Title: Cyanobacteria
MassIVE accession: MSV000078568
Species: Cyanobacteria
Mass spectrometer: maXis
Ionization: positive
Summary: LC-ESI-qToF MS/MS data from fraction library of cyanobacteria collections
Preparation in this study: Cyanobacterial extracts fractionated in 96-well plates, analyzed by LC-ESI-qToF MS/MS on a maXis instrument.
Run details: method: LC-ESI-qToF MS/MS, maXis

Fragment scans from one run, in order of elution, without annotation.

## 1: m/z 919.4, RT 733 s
> 30 %: 226.9, 503.2, 504.2, 919.6
5–30 %: 118.8, 125.1, 159.0, 183.1, 242.9, 362.9, 430.9, 439.2, 456.8, 477.2, 492.2, 498.9, 503.3, 505.2, 520.3, 522.6, 547.2, 548.2, 566.9, 607.3, 608.3, 625.3, 832.6, 834.6, 885.5, 885.6, 886.6, 887.5, 901.5, 916.6, 917.5, 917.6

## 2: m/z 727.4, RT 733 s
> 30 %: 685.4, 686.4
5–30 %: 227.0, 687.4, 688.4, 727.4, 727.5
≤ 5 %: 159.0, 689.4

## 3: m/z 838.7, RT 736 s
> 30 %: 226.9, 430.8, 566.7, 634.7, 702.7
5–30 %: 158.9, 242.9, 276.0, 294.8, 302.1, 362.8, 394.8, 431.8, 498.8, 499.8, 500.8, 567.7, 770.6, 771.6, 838.6
≤ 5 %: 150.2, 175.1, 179.1, 227.9, 255.9, 338.9, 345.5, 379.6, 420.8, 524.4, 686.2, 703.7, 704.7, 756.3, 835.3, 836.5

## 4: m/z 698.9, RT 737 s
> 30 %: 226.9, 430.8, 566.7
5–30 %: 91.0, 120.5, 135.0, 156.3, 158.9, 199.9, 227.9, 228.9, 278.1, 294.9, 347.2, 362.8, 413.8, 427.5, 456.2, 469.3, 498.8, 499.7, 632.4, 634.7, 673.7, 695.4, 697.3, 697.4, 698.8, 699.3
≤ 5 %: 114.5, 339.1, 402.8, 457.7, 467.4, 472.8, 490.8

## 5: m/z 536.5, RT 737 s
> 30 %: 536.4
5–30 %: 200.9, 226.9, 228.9, 240.1, 260.0, 265.9, 284.2, 362.8, 432.0, 505.6, 520.5, 533.2, 533.7, 534.4
≤ 5 %: 113.1, 125.1, 129.1, 264.9, 268.2, 270.2, 271.2, 282.2, 285.2, 312.2, 317.8, 320.8, 336.7, 434.3, 492.9, 495.4, 504.2, 520.4, 533.4, 534.2, 534.3

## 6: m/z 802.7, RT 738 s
> 30 %: 226.9, 430.8
5–30 %: 137.1, 146.1, 158.9, 159.2, 190.9, 227.9, 283.0, 294.9, 294.9, 335.1, 362.8, 362.9, 363.8, 377.1, 393.0, 420.1, 424.8, 432.8, 440.0, 460.8, 492.2, 498.7, 499.7, 547.2, 550.4, 566.7, 590.3, 595.3, 601.2, 634.7, 770.6, 770.6, 799.3, 802.4

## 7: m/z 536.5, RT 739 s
> 30 %: 536.6
5–30 %: 226.9, 266.0, 274.7, 350.8, 494.5, 495.4, 533.6, 534.6, 534.8
≤ 5 %: 57.4, 167.0, 218.1, 254.3, 267.9, 282.3, 282.3, 284.3, 298.3, 299.2, 314.5, 336.3, 362.6, 363.9, 369.2, 371.2, 408.5, 457.8, 466.8, 469.2, 505.3, 508.5, 517.7, 520.6, 536.2, 536.3

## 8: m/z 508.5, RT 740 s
> 30 %: 508.6
5–30 %: 439.2, 505.3
≤ 5 %: 159.0, 207.6, 227.1, 232.6, 242.3, 256.3, 256.3, 263.1, 270.3, 284.3, 353.1, 362.9, 371.2, 372.2, 437.2, 456.8, 465.5, 474.4, 478.5, 502.0, 505.4, 505.4, 505.5, 506.4, 506.6, 507.0, 508.3, 508.4

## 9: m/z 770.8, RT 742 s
> 30 %: 159.0, 227.0, 362.9, 430.9, 498.9, 566.9, 702.9
5–30 %: 51.0, 90.4, 113.1, 131.7, 160.0, 228.0, 229.0, 294.9, 301.2, 353.2, 431.9, 439.2, 491.5, 499.0, 499.9, 499.9, 503.9, 567.9, 605.9, 634.9, 636.9, 676.4, 697.1, 701.5, 701.8, 767.6, 768.2, 768.5, 770.9

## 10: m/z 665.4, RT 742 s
> 30 %: 227.0, 665.5
5–30 %: 81.6, 121.0, 142.7, 159.0, 228.0, 255.3, 282.3, 283.3, 289.1, 311.3, 323.0, 349.3, 362.9, 367.4, 393.0, 407.3, 430.9, 431.9, 439.2, 472.9, 482.8, 495.3, 498.9, 509.4, 510.3, 520.6, 536.8, 537.6, 624.8, 634.9, 662.5, 663.0, 663.4, 663.7

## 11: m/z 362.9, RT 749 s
> 30 %: 159.0, 227.0
5–30 %: 54.2, 91.0, 96.8, 110.4, 146.7, 151.5, 161.7, 170.9, 228.0, 294.2, 305.2, 361.2, 362.7, 363.2, 363.2

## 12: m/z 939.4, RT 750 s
> 30 %: 227.0, 362.9, 430.9
5–30 %: 91.9, 159.0, 195.6, 294.9, 305.0, 397.3, 431.9, 498.9, 504.4, 522.6, 523.6, 535.7, 542.2, 566.9, 607.2, 611.2, 624.8, 634.9, 645.3, 770.8, 805.8, 813.5, 814.5, 838.9, 863.5, 876.3, 882.5, 935.6, 935.9, 936.6, 937.5, 937.6, 939.6

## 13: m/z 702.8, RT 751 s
> 30 %: 158.9, 226.9, 362.9, 430.9, 498.8
5–30 %: 85.0, 227.9, 294.9, 431.9, 432.9, 496.9, 499.8, 566.8, 636.8
≤ 5 %: 58.5, 75.6, 91.0, 94.0, 160.0, 228.9, 235.9, 269.2, 354.3, 362.9, 363.9, 465.7, 480.8, 494.1, 498.9, 500.9, 669.4, 698.9, 700.3, 700.3, 700.5, 702.5

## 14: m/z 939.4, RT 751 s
> 30 %: 226.9, 430.9, 566.8, 939.4
5–30 %: 134.1, 158.9, 284.9, 294.9, 358.9, 362.9, 378.9, 398.9, 431.9, 440.8, 470.8, 482.5, 498.8, 500.8, 522.5, 534.8, 537.2, 542.2, 546.2, 556.8, 567.8, 634.8, 645.0, 672.8, 702.8, 702.9, 802.7, 832.7, 935.4, 936.6, 937.4, 939.6
